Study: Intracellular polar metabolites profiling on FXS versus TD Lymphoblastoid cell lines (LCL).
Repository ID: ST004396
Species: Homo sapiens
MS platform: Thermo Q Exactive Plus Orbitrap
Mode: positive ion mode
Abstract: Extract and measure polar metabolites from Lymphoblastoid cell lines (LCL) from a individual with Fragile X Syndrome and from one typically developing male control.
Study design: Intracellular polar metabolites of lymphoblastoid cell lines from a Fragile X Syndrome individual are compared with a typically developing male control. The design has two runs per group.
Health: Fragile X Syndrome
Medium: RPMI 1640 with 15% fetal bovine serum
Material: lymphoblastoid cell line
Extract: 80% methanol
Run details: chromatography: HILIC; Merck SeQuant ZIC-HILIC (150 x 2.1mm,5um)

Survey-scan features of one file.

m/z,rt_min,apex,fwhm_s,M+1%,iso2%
384.222,2.41,1.1e5,6,-,-
206.102,2.41,1.1e5,7,-,-
126.091,2.41,1.1e5,24,-,-
263.108,2.41,8.3e4,13,-,-
153.091,2.41,8.1e4,14,-,-
649.337,2.41,7.8e4,7,-,-
816.701,2.41,7.4e4,22,-,-
154.086,2.41,7.2e4,13,-,-
145.101,2.41,6.8e4,10,-,-
132.081,2.44,4.2e5,9,-,-
116.071,2.44,4.1e5,71,-,-
621.306,2.44,4.0e5,6,-,-
325.145,2.44,4.0e5,9,-,-
353.116,2.44,3.9e5,6,-,-
196.097,2.44,3.7e5,9,-,-
650.333,2.44,3.1e5,7,40,-
188.092,2.44,3.0e5,6,-,-
216.159,2.44,2.8e5,4,-,-
261.131,2.44,2.8e5,6,-,-
342.171,2.44,2.8e5,6,-,-
99.044,2.44,2.2e5,6,-,-
315.143,2.44,2.2e5,6,-,-
420.148,2.44,1.9e5,12,-,-
140.107,2.44,1.8e5,13,-,-
104.103,2.44,1.8e5,19,-,-
474.415,2.44,1.6e5,7,-,-
193.134,2.44,1.6e5,17,-,-
173.096,2.44,1.5e5,4,-,-
127.123,2.44,1.5e5,117,-,-
258.170,2.44,1.5e5,11,-,-
174.149,2.44,1.4e5,19,-,-
370.203,2.44,1.3e5,16,-,-
238.165,2.44,1.1e5,52,-,-
573.237,2.44,1.0e5,6,-,-
142.123,2.44,1.0e5,19,-,-
218.139,2.44,9.1e4,11,-,-
324.148,2.44,8.9e4,6,-,-
291.120,2.44,6.1e4,30,-,-
418.389,2.46,3.3e5,9,39,-
285.133,2.46,3.1e5,9,-,-
326.378,2.46,2.1e5,35,-,-
121.065,2.46,1.8e5,7,-,-
218.084,2.46,1.4e5,7,-,-
301.128,2.46,1.1e5,16,-,-
398.253,2.46,1.1e5,10,-,-
469.254,2.46,1.0e5,9,-,-
222.116,2.46,1.0e5,26,-,-
200.074,2.46,8.5e4,13,-,-
372.238,2.46,8.2e4,12,-,-
259.238,2.46,8.0e4,10,-,-
368.352,2.48,2.1e5,22,-,-
370.367,2.48,1.7e5,19,-,-
279.143,2.48,7.6e4,12,-,-
212.149,2.51,1.8e5,14,-,-
307.115,2.51,1.6e5,17,-,-
227.175,2.51,1.5e5,27,-,-
325.233,2.51,1.2e5,30,-,-
240.192,2.51,1.1e5,14,-,-
140.118,2.51,1.1e5,20,-,-
222.112,2.51,5.1e4,9,-,-
418.352,2.53,4.1e5,26,-,-
122.097,2.53,1.1e5,33,-,-
323.110,2.53,7.9e4,22,-,-
241.164,2.53,5.7e4,26,-,-
436.363,2.53,5.6e4,6,-,-
96.081,2.53,5.2e4,10,-,-
454.293,2.56,8.1e4,29,-,-
186.008,2.56,5.2e4,23,-,-
134.071,2.58,7.6e4,10,-,-
448.180,2.58,6.1e4,16,-,-
155.118,2.61,8.7e4,13,-,-
267.145,2.61,7.3e4,17,-,-
206.147,2.61,3.6e4,14,-,-
222.052,2.63,4.0e5,12,-,-
111.056,2.63,1.2e5,256,-,-
160.076,2.63,6.0e4,17,-,-
573.237,2.63,4.3e4,9,-,-
226.084,2.65,1.8e5,12,-,-
172.097,2.65,1.4e5,17,-,-
419.356,2.65,1.3e5,25,-,-
284.198,2.65,1.1e5,25,-,-
124.076,2.65,9.5e4,20,-,-
188.164,2.65,5.8e4,12,-,-
126.066,2.65,3.5e4,13,-,-
361.365,2.68,1.6e5,35,-,-
327.381,2.70,5.6e4,14,-,-
340.321,2.70,4.0e4,20,-,-
138.091,2.73,1.6e5,20,-,-
158.081,2.73,4.4e4,55,-,-
148.090,2.73,4.2e4,10,-,-
86.105,2.73,3.4e4,19,-,-
275.146,2.75,2.2e5,39,-,-
418.316,2.75,9.0e4,30,-,-
171.185,2.75,7.5e4,32,-,-
122.081,2.75,4.9e4,35,-,-
149.071,2.75,4.6e4,13,-,-
129.066,2.75,4.4e4,25,-,-
502.497,2.75,4.3e4,7,-,-
201.164,2.75,4.1e4,13,-,-
112.112,2.75,4.0e4,13,-,-
298.186,2.77,5.0e4,52,-,-
187.144,2.77,4.1e4,29,-,-
143.081,2.80,8.5e4,19,-,-
168.123,2.82,3.6e5,17,-,-
110.060,2.82,1.2e5,29,-,-
160.097,2.82,1.2e5,19,-,-
220.040,2.82,5.4e4,55,-,-
137.071,2.82,4.6e4,19,-,-
190.144,2.85,9.5e4,26,-,-
232.210,2.85,7.7e4,28,-,-
173.165,2.85,5.1e4,39,-,-
198.112,2.85,4.9e4,41,-,-
170.154,2.85,4.6e4,35,-,-
71.074,2.87,3.2e5,22,-,-
206.139,2.87,1.7e5,17,-,-
398.266,2.87,1.3e5,29,-,-
240.193,2.87,1.1e5,22,-,-
213.139,2.87,4.6e4,10,-,-
145.097,2.87,4.6e4,17,-,-
409.183,2.87,4.0e4,12,-,-
309.126,2.87,3.9e4,12,-,-
116.144,2.87,3.7e4,20,-,-
298.097,2.89,2.7e5,20,-,-
208.100,2.89,5.7e4,22,-,-
101.060,2.89,5.5e4,16,-,-
132.089,2.89,3.7e4,23,-,-
216.123,2.89,3.5e4,9,-,-
277.104,2.92,6.6e4,36,-,-
166.086,2.92,6.5e4,78,-,-
139.087,2.92,5.6e4,75,-,-
168.138,2.92,5.3e4,29,-,-
392.287,2.92,5.1e4,19,-,-
658.510,2.92,4.3e4,25,-,-
188.093,2.94,1.3e5,12,-,-
222.112,2.94,5.0e4,17,-,-
284.199,2.97,9.5e4,16,-,-
416.373,2.97,5.2e4,96,-,-
169.122,2.97,4.9e4,27,-,-
195.005,2.97,4.6e4,9,-,-
159.157,2.97,3.6e4,20,-,-
105.954,2.99,8.1e4,20,-,-
136.087,2.99,5.5e4,97,-,-
151.087,2.99,5.5e4,38,-,-
112.040,2.99,4.5e4,14,-,-
114.055,2.99,4.1e4,16,-,-
145.979,2.99,4.0e4,13,-,-
136.062,3.02,2.0e5,40,-,-
313.175,3.02,6.8e4,46,-,-
150.058,3.02,5.6e4,14,-,-
143.118,3.04,1.4e5,29,-,-
86.094,3.04,1.3e5,23,-,-
212.032,3.04,9.9e4,14,-,-
87.094,3.04,7.8e4,49,-,-
156.158,3.04,7.6e4,75,-,-
268.175,3.04,7.2e4,38,-,-
173.078,3.04,6.8e4,17,-,-
291.120,3.04,5.9e4,22,-,-
376.305,3.04,5.4e4,32,-,-
137.107,3.04,4.6e4,33,-,-
230.175,3.04,4.4e4,35,-,-
195.138,3.04,4.1e4,28,-,-
174.058,3.04,3.3e4,20,-,-
208.154,3.06,2.1e5,19,-,-
89.071,3.06,9.4e4,23,-,-
556.442,3.06,7.3e4,39,-,-
101.116,3.06,7.1e4,52,-,-
232.169,3.06,6.8e4,46,-,-
260.185,3.06,6.7e4,25,-,-
162.112,3.06,6.7e4,13,-,-
876.799,3.06,4.9e4,17,-,-
178.118,3.06,4.3e4,10,-,-
136.076,3.06,4.1e4,13,-,-
97.065,3.09,3.7e4,17,-,-
106.114,3.11,7.1e4,26,-,-
206.154,3.11,4.9e4,93,-,-
105.074,3.11,3.4e4,62,-,-
114.128,3.14,1.2e5,59,-,-
208.170,3.14,7.5e4,77,-,-
284.331,3.14,5.0e4,33,-,-
79.022,3.16,3.6e5,13,-,-
192.069,3.16,2.0e5,26,-,-
124.052,3.16,1.3e5,14,-,-
80.050,3.16,9.3e4,25,-,-
104.098,3.16,7.1e4,32,-,-
220.133,3.16,5.6e4,93,-,-
212.164,3.16,4.1e4,23,-,-
144.066,3.18,1.3e5,32,-,-
314.181,3.18,7.2e4,26,-,-
314.269,3.18,6.9e4,35,-,-
154.086,3.18,5.1e4,51,-,-
186.058,3.18,4.2e4,20,-,-
253.179,3.18,3.8e4,17,-,-
141.091,3.18,3.6e4,13,-,-
146.118,3.21,3.3e5,36,-,-
217.104,3.21,2.2e5,39,-,-
105.104,3.21,2.0e5,36,-,-
144.927,3.21,1.9e5,81,-,-
116.107,3.21,1.8e5,91,-,-
210.196,3.21,1.7e5,68,-,-
86.100,3.21,1.4e5,17,-,-
